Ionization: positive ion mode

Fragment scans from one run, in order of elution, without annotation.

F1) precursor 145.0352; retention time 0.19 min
* [56.9652, 3]
* [84.9598, 100]
* [85.9632, 2]
* [97.0076, 4]
* [99.0440, 5]
* [102.9703, 24]
* [120.9809, 12]
* [121.9662, 10]
* [122.0193, 44]

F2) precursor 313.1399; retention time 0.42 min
* [137.0458, 15]
* [160.0758, 100]
* [161.0793, 6]
* [177.1023, 12]

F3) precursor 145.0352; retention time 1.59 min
* [56.9652, 4]
* [62.9294, 3]
* [71.0494, 3]
* [72.0811, 2]
* [84.9598, 100]
* [97.0077, 6]
* [99.0441, 8]
* [102.9703, 25]
* [120.9809, 12]
* [121.9661, 18]
* [122.0193, 69]

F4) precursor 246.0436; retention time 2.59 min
* [85.0286, 3]
* [86.0966, 18]
* [205.0173, 20]
* [223.0280, 100]
* [224.0321, 3]
* [241.0385, 60]

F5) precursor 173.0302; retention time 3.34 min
* [89.9401, 2]
* [97.0077, 3]
* [99.0034, 10]
* [107.9507, 4]
* [122.0193, 65]
* [125.9611, 5]
* [130.9665, 8]
* [132.0037, 18]
* [148.9770, 18]
* [149.9405, 4]
* [150.0143, 100]

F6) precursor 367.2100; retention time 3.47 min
* [59.0496, 5]
* [60.9355, 4]
* [64.0174, 5]
* [86.0968, 6]
* [90.9767, 12]
* [91.9290, 9]
* [103.9242, 6]
* [120.0801, 7]
* [184.2164, 6]
* [367.2098, 100]

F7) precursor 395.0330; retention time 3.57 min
* [70.0653, 2]
* [72.0811, 3]
* [86.0964, 2]
* [349.0302, 8]
* [352.0148, 3]
* [355.0464, 2]
* [367.0385, 74]
* [368.0453, 3]
* [370.0265, 9]
* [385.0493, 100]
* [386.0508, 9]

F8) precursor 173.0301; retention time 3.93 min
* [99.0033, 12]
* [122.0193, 64]
* [125.9612, 5]
* [130.0396, 3]
* [130.9668, 6]
* [132.0037, 18]
* [148.9770, 15]
* [150.0143, 100]

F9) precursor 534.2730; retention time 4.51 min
* [393.2101, 2]
* [411.2215, 15]
* [429.2309, 26]
* [430.2343, 2]
* [447.2415, 77]
* [448.2444, 7]
* [465.2526, 100]
* [466.2539, 13]
* [483.2622, 7]
* [488.2682, 3]
* [493.2476, 8]
* [511.2588, 24]
* [512.2585, 3]

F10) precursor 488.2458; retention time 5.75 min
* [55.9778, 5]
* [154.9306, 6]
* [157.8335, 6]
* [228.1138, 7]
* [281.1436, 6]
* [308.7352, 5]
* [362.9848, 5]
* [409.1815, 11]
* [411.1985, 100]
* [427.1893, 12]
* [429.2080, 81]

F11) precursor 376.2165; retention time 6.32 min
* [89.8833, 4]
* [138.9299, 4]
* [171.1013, 4]
* [189.0436, 4]
* [317.1782, 42]
* [335.1889, 100]
* [336.1917, 7]
* [353.1996, 20]

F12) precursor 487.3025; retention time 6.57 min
* [57.0703, 5]
* [90.9768, 18]
* [120.9669, 5]
* [145.9980, 5]
* [176.9924, 43]
* [195.0037, 5]
* [220.9342, 5]
* [288.9231, 5]
* [314.2771, 9]
* [350.8938, 8]
* [425.2427, 5]
* [443.2536, 100]
* [444.2549, 47]
* [487.3078, 5]

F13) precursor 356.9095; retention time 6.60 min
* [85.1160, 2]
* [90.9768, 100]
* [158.9635, 3]
* [167.8551, 2]
* [220.9139, 2]
* [220.9348, 52]
* [288.9225, 18]
* [306.0391, 3]

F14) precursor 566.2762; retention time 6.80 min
* [90.9767, 21]
* [154.9417, 23]
* [158.9639, 8]
* [172.9525, 34]
* [190.9625, 6]
* [197.9845, 20]
* [210.9683, 23]
* [226.9518, 9]
* [228.9790, 23]
* [459.2181, 7]
* [477.2287, 100]
* [478.2362, 10]
* [495.2373, 6]
* [520.2711, 44]

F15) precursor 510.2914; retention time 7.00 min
* [62.9822, 12]
* [88.0393, 4]
* [88.9920, 3]
* [90.9766, 11]
* [104.1068, 11]
* [120.1081, 3]
* [124.9378, 19]
* [167.9800, 75]
* [338.3050, 15]
* [449.2403, 100]
* [450.2425, 11]
* [473.1334, 4]
* [510.2933, 42]

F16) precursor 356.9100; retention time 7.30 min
* [63.8893, 3]
* [65.9863, 2]
* [90.9767, 100]
* [95.9951, 3]
* [131.8571, 3]
* [220.9347, 57]
* [288.9220, 25]
* [340.1360, 3]

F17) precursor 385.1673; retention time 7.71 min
* [140.9845, 45]
* [143.0003, 26]
* [155.0002, 33]
* [157.0159, 22]
* [167.0007, 25]
* [169.0160, 29]
* [170.9952, 27]
* [174.9904, 33]
* [177.0208, 18]
* [186.9914, 15]
* [189.0057, 100]
* [205.0163, 19]
* [211.0265, 28]
* [385.1667, 19]

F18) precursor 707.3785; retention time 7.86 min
* [73.0816, 3]
* [83.9082, 3]
* [90.9767, 42]
* [111.1253, 3]
* [173.9535, 3]
* [184.0736, 37]
* [185.0766, 7]
* [190.0255, 4]
* [224.1906, 3]
* [242.1477, 4]
* [325.2117, 100]
* [326.2158, 7]
* [581.1765, 4]

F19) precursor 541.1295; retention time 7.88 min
* [64.9779, 5]
* [75.0918, 2]
* [89.0594, 4]
* [90.9767, 100]
* [158.9642, 5]
* [200.9521, 4]
* [325.2117, 54]
* [326.2143, 3]
* [473.1414, 15]

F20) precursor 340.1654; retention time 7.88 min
* [159.0118, 10]
* [169.0316, 11]
* [171.0114, 20]
* [172.9910, 11]
* [173.0274, 10]
* [176.9850, 33]
* [184.8885, 11]
* [187.0062, 20]
* [191.0008, 100]
* [201.0224, 19]
* [205.0165, 34]
* [227.0386, 36]
* [241.0524, 10]
* [340.1682, 23]

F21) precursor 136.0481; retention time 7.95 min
* [71.0295, 100]
* [75.0751, 41]
* [75.9378, 40]
* [109.0761, 76]

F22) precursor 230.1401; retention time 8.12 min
* [81.0267, 3]
* [90.9771, 4]
* [96.0492, 4]
* [120.9651, 5]
* [121.9727, 24]
* [148.0870, 24]
* [165.9624, 32]
* [184.8890, 55]
* [230.1406, 100]

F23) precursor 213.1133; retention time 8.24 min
* [54.0209, 2]
* [88.0758, 29]
* [149.9403, 7]
* [213.1134, 100]

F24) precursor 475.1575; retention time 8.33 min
* [90.9767, 100]
* [135.0024, 6]
* [172.8453, 7]
* [198.8098, 5]
* [215.2134, 5]
* [251.0471, 13]
* [307.1092, 11]
* [327.2280, 24]
* [363.1713, 21]
* [371.9695, 7]
* [376.4075, 7]
* [406.3264, 9]

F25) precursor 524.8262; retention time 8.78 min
* [56.0283, 4]
* [64.0763, 5]
* [184.8889, 100]
* [197.1106, 4]
* [252.8765, 84]
* [320.8629, 31]

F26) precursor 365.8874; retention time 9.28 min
* [62.9821, 29]
* [90.9767, 30]
* [129.9877, 100]
* [158.9647, 9]
* [184.8887, 31]
* [281.3050, 7]
* [288.0943, 8]

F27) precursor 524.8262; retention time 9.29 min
* [141.0396, 7]
* [184.8887, 100]
* [252.8760, 50]
* [278.2513, 7]
* [320.8634, 27]
* [339.8453, 7]
